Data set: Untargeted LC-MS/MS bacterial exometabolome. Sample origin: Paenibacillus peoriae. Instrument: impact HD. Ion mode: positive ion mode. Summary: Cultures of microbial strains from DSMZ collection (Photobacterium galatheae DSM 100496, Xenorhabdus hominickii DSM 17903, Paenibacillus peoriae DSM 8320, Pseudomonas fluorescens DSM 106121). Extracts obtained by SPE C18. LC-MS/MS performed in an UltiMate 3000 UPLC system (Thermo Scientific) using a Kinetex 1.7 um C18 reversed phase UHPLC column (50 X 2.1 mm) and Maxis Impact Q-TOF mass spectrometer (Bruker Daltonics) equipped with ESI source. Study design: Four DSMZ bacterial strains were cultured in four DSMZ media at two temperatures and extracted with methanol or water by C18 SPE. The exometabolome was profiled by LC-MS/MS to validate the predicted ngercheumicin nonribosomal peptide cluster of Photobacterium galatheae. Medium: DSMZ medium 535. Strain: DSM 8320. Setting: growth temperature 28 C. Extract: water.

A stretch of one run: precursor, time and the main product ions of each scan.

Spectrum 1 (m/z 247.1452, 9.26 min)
124.0478, Intensität 1000
148.0513, Intensität 229
165.0817, Intensität 103
125.0512, Intensität 83
80.8997, Intensität 44
82.8949, Intensität 36
107.0183, Intensität 35
144.9073, Intensität 34
104.9474, Intensität 32

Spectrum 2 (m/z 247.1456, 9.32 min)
124.0477, Intensität 1000
148.0518, Intensität 243
107.0173, Intensität 100
80.8992, Intensität 47
165.0826, Intensität 40
125.0514, Intensität 40
189.0819, Intensität 33
65.9818, Intensität 32

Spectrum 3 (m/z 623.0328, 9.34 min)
228.9597, Intensität 1000
214.9426, Intensität 130
186.9667, Intensität 82
623.0329, Intensität 82
540.0048, Intensität 73
268.9790, Intensität 59
392.9791, Intensität 48
378.9649, Intensität 46
254.9615, Intensität 46
229.9625, Intensität 33
64.9243, Intensität 31
558.0143, Intensität 31

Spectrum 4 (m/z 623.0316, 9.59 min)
623.0318, Intensität 1000
540.0036, Intensität 946
558.0150, Intensität 335
477.9821, Intensität 332
393.9609, Intensität 219
475.9873, Intensität 184
455.9808, Intensität 120
413.9704, Intensität 110
415.9656, Intensität 99
331.9395, Intensität 74
541.0095, Intensität 73
351.9453, Intensität 70
457.9750, Intensität 57
478.9782, Intensität 53
559.0185, Intensität 49

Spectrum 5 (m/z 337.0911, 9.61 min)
292.9673, Intensität 1000
110.0292, Intensität 849
244.1447, Intensität 443
274.9530, Intensität 418
256.9448, Intensität 351
288.8977, Intensität 342
98.9305, Intensität 336
116.9459, Intensität 318
337.0905, Intensität 267
246.8830, Intensität 246
244.8853, Intensität 221
70.0128, Intensität 218
134.9606, Intensität 209
84.0312, Intensität 186
266.1394, Intensität 180
111.0330, Intensität 177
217.1112, Intensität 145
252.9469, Intensität 145
147.0770, Intensität 125
261.8743, Intensität 125
83.0097, Intensität 122
152.9734, Intensität 121
92.9978, Intensität 120
102.0128, Intensität 116
253.8828, Intensität 115
330.9130, Intensität 113
129.0676, Intensität 111
104.0126, Intensität 102

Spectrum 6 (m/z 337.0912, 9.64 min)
292.9675, Intensität 1000
110.0297, Intensität 871
274.9549, Intensität 492
98.9302, Intensität 385
244.1443, Intensität 287
337.0912, Intensität 264
116.9470, Intensität 218
147.0772, Intensität 212
84.0325, Intensität 204
129.0638, Intensität 178
256.9415, Intensität 158
70.0133, Intensität 154
252.9476, Intensität 149
120.0417, Intensität 139
288.8953, Intensität 131
248.1269, Intensität 122
130.0497, Intensität 118
246.8817, Intensität 99
234.9415, Intensität 98
208.9372, Intensität 97
250.9456, Intensität 97
244.8835, Intensität 89
224.9149, Intensität 88
134.9570, Intensität 86
303.8900, Intensität 73
266.1386, Intensität 71
155.0584, Intensität 68
290.8923, Intensität 65

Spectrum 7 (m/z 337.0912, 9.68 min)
292.9684, Intensität 1000
110.0295, Intensität 605
274.9563, Intensität 485
98.9306, Intensität 367
70.0132, Intensität 341
244.1449, Intensität 292
147.0785, Intensität 228
134.9589, Intensität 221
337.0910, Intensität 218
256.9424, Intensität 214
120.0416, Intensität 200
116.9457, Intensität 189
129.0647, Intensität 188
84.0318, Intensität 182
130.0493, Intensität 166
250.9535, Intensität 147
293.9736, Intensität 118
266.1372, Intensität 109
252.9496, Intensität 102
234.9370, Intensität 102
111.0312, Intensität 99
232.9389, Intensität 82
110.0553, Intensität 79
245.1415, Intensität 71
217.1083, Intensität 67
301.1648, Intensität 62
168.0843, Intensität 61
216.9212, Intensität 59

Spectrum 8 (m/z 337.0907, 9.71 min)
292.9683, Intensität 1000
110.0292, Intensität 966
274.9555, Intensität 401
147.0767, Intensität 306
98.9297, Intensität 275
116.9445, Intensität 246
244.1420, Intensität 226
70.0126, Intensität 222
256.9428, Intensität 187
337.0905, Intensität 153
130.0482, Intensität 144
129.0652, Intensität 143
84.0319, Intensität 131
134.9580, Intensität 128
217.1054, Intensität 114
120.0406, Intensität 101
226.1311, Intensität 83
152.9714, Intensität 83
111.0307, Intensität 80
240.1089, Intensität 75
266.1422, Intensität 74
232.9413, Intensität 72
245.1458, Intensität 63
83.0126, Intensität 57
93.0003, Intensität 54
295.1603, Intensität 54
155.0590, Intensität 54
252.9492, Intensität 54

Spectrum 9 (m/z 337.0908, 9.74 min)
110.0292, Intensität 1000
292.9694, Intensität 775
98.9311, Intensität 395
147.0777, Intensität 319
274.9570, Intensität 292
244.1430, Intensität 223
70.0139, Intensität 218
129.0632, Intensität 185
84.0336, Intensität 175
337.0901, Intensität 156
116.9455, Intensität 144
266.1390, Intensität 130
217.1057, Intensität 111
120.0426, Intensität 109
155.0581, Intensität 101
256.9459, Intensität 91
134.9588, Intensität 84
252.9503, Intensität 84
152.9704, Intensität 79
250.9534, Intensität 73
111.0323, Intensität 60
93.0021, Intensität 53
293.9773, Intensität 52
167.0872, Intensität 51
249.1139, Intensität 50
240.1069, Intensität 49
214.9294, Intensität 49
216.9248, Intensität 48

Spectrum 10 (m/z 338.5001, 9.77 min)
110.0288, Intensität 1000
292.9682, Intensität 846
244.1428, Intensität 594
274.9571, Intensität 431
147.0776, Intensität 425
129.0647, Intensität 306
84.0321, Intensität 180
120.0406, Intensität 175
70.0126, Intensität 147
130.0481, Intensität 145
266.1404, Intensität 143
217.1061, Intensität 140
98.9314, Intensität 114
256.9446, Intensität 112
184.0785, Intensität 109
240.1112, Intensität 109
226.1313, Intensität 107
226.1027, Intensität 106
104.0097, Intensität 100
293.9673, Intensität 99
111.0318, Intensität 97
313.1702, Intensität 90
155.0601, Intensität 85
245.1437, Intensität 85
116.9451, Intensität 78
175.0784, Intensität 78
252.9484, Intensität 74
274.1349, Intensität 72

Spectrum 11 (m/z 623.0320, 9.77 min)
623.0316, Intensität 1000
540.0027, Intensität 875
477.9850, Intensität 341
558.0139, Intensität 297
393.9629, Intensität 212
455.9788, Intensität 204
475.9877, Intensität 176
415.9649, Intensität 125
413.9661, Intensität 106
541.0045, Intensität 97
331.9413, Intensität 90
351.9496, Intensität 80
457.9731, Intensität 59
353.9410, Intensität 54
478.9842, Intensität 43

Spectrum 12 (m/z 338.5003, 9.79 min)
110.0287, Intensität 1000
292.9685, Intensität 755
244.1440, Intensität 657
147.0786, Intensität 341
274.9578, Intensität 322
70.0143, Intensität 221
129.0632, Intensität 211
266.1416, Intensität 198
130.0481, Intensität 187
84.0320, Intensität 186
98.9303, Intensität 147
217.1075, Intensität 140
256.9420, Intensität 137
155.0579, Intensität 118
248.1292, Intensität 113
293.9684, Intensität 100
240.1022, Intensität 100
274.1368, Intensität 81
313.1721, Intensität 81
245.1456, Intensität 78
203.0927, Intensität 77
116.9453, Intensität 76
226.1305, Intensität 73
120.0399, Intensität 71
250.9557, Intensität 69
104.0084, Intensität 69
134.9591, Intensität 65
175.0723, Intensität 62

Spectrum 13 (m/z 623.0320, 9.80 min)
623.0327, Intensität 1000
540.0042, Intensität 975
558.0136, Intensität 311
477.9849, Intensität 274
475.9868, Intensität 253
393.9613, Intensität 174
455.9808, Intensität 144
415.9651, Intensität 127
413.9675, Intensität 121
541.0052, Intensität 117
331.9385, Intensität 99
351.9429, Intensität 77
478.9790, Intensität 47
287.9285, Intensität 46
289.9261, Intensität 44

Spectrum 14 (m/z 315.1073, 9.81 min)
98.9307, Intensität 1000
116.9449, Intensität 683
149.0248, Intensität 506
134.9600, Intensität 353
292.9665, Intensität 332
290.9317, Intensität 306
152.9709, Intensität 300
104.9911, Intensität 149
308.9429, Intensität 121
274.9584, Intensität 116
110.0277, Intensität 100
252.9453, Intensität 89
268.9264, Intensität 84
256.9456, Intensität 77
272.9153, Intensität 74
248.9131, Intensität 71
292.9288, Intensität 55
208.9427, Intensität 53
129.0647, Intensität 52
234.9363, Intensität 51
250.8672, Intensität 49
230.9034, Intensität 47
150.9308, Intensität 43
190.9252, Intensität 42
273.9182, Intensität 40
249.9214, Intensität 39
156.0452, Intensität 37

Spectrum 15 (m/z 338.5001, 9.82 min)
110.0291, Intensität 1000
292.9681, Intensität 652
244.1436, Intensität 566
147.0775, Intensität 416
70.0134, Intensität 272
129.0641, Intensität 266
84.0322, Intensität 249
217.1078, Intensität 194
266.1429, Intensität 191
130.0489, Intensität 191
274.9536, Intensität 166
120.0404, Intensität 152
155.0600, Intensität 126
245.1475, Intensität 123
139.0866, Intensität 107
184.0796, Intensität 106
226.1031, Intensität 101
111.0322, Intensität 89
313.1724, Intensität 78
98.9303, Intensität 76
250.9579, Intensität 75
248.1257, Intensität 74
245.1099, Intensität 68
83.0120, Intensität 68
175.0702, Intensität 66
182.0845, Intensität 63
274.1330, Intensität 63
240.1083, Intensität 60

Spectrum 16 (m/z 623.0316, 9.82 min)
623.0311, Intensität 1000
540.0030, Intensität 834
477.9838, Intensität 341
558.0138, Intensität 259
393.9604, Intensität 156
455.9803, Intensität 156
475.9887, Intensität 151
541.0060, Intensität 113
413.9674, Intensität 103
415.9653, Intensität 85
331.9380, Intensität 61
457.9759, Intensität 60
289.9257, Intensität 50
351.9459, Intensität 50

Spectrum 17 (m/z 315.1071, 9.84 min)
98.9308, Intensität 1000
116.9446, Intensität 709
149.0242, Intensität 686
292.9680, Intensität 423
134.9587, Intensität 385
290.9301, Intensität 343
104.9909, Intensität 332
152.9727, Intensität 238
110.0284, Intensität 219
274.9578, Intensität 173
129.0655, Intensität 102
308.9382, Intensität 97
102.9247, Intensität 82
248.9142, Intensität 75
250.8794, Intensität 65
212.9864, Intensität 62
250.9520, Intensität 60
156.0406, Intensität 59
291.9321, Intensität 57
252.9451, Intensität 55
176.9584, Intensität 54
266.9188, Intensität 53
272.9220, Intensität 51
276.9207, Intensität 47
194.9743, Intensität 44
214.9282, Intensität 42

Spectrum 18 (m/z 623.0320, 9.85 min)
623.0330, Intensität 1000
540.0024, Intensität 940
477.9839, Intensität 345
558.0135, Intensität 287
393.9589, Intensität 218
475.9869, Intensität 218
455.9817, Intensität 199
541.0050, Intensität 124
415.9653, Intensität 113
331.9397, Intensität 93
413.9673, Intensität 91
351.9473, Intensität 71
289.9255, Intensität 56
353.9420, Intensität 56
329.9445, Intensität 50
457.9758, Intensität 47

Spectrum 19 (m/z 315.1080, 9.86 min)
149.0252, Intensität 1000
98.9304, Intensität 879
116.9451, Intensität 474
104.9899, Intensität 426
292.9686, Intensität 253
308.9433, Intensität 188
134.9614, Intensität 186
290.9314, Intensität 139
110.0296, Intensität 136
274.9560, Intensität 134
150.0297, Intensität 128
176.9569, Intensität 105
272.9198, Intensität 87
212.9873, Intensität 67
248.9227, Intensität 67
292.9331, Intensität 57
194.9662, Intensität 55
152.9733, Intensität 47
310.9408, Intensität 47
234.9410, Intensität 45

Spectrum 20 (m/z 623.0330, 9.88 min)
623.0325, Intensität 1000
540.0038, Intensität 895
477.9831, Intensität 348
558.0125, Intensität 313
475.9883, Intensität 172
455.9803, Intensität 161
393.9624, Intensität 150
413.9675, Intensität 89
541.0041, Intensität 89
415.9626, Intensität 89
331.9376, Intensität 67
351.9476, Intensität 64
289.9255, Intensität 58
457.9764, Intensität 49
287.9268, Intensität 42
395.9553, Intensität 40

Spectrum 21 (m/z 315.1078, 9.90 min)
149.0245, Intensität 1000
98.9314, Intensität 617
104.9912, Intensität 353
116.9446, Intensität 281
134.9596, Intensität 231
292.9689, Intensität 139
110.0283, Intensität 133
290.9400, Intensität 116
308.9433, Intensität 102
84.0332, Intensität 92
248.9154, Intensität 66
252.9492, Intensität 65
274.9582, Intensität 65
152.9745, Intensität 61
156.0442, Intensität 55
150.0281, Intensität 53
212.9802, Intensität 50
270.9090, Intensität 50
172.9125, Intensität 49
268.9204, Intensität 43
105.9934, Intensität 42
266.9339, Intensität 36

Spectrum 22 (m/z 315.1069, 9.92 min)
149.0249, Intensität 1000
98.9309, Intensität 419
104.9895, Intensität 415
116.9451, Intensität 412
292.9668, Intensität 147
290.9279, Intensität 134
134.9604, Intensität 122
308.9422, Intensität 121
152.9744, Intensität 103
274.9576, Intensität 99
150.0297, Intensität 95
194.9731, Intensität 92
110.0280, Intensität 48
279.2151, Intensität 48
70.0151, Intensität 44
250.8752, Intensität 43
129.0654, Intensität 38
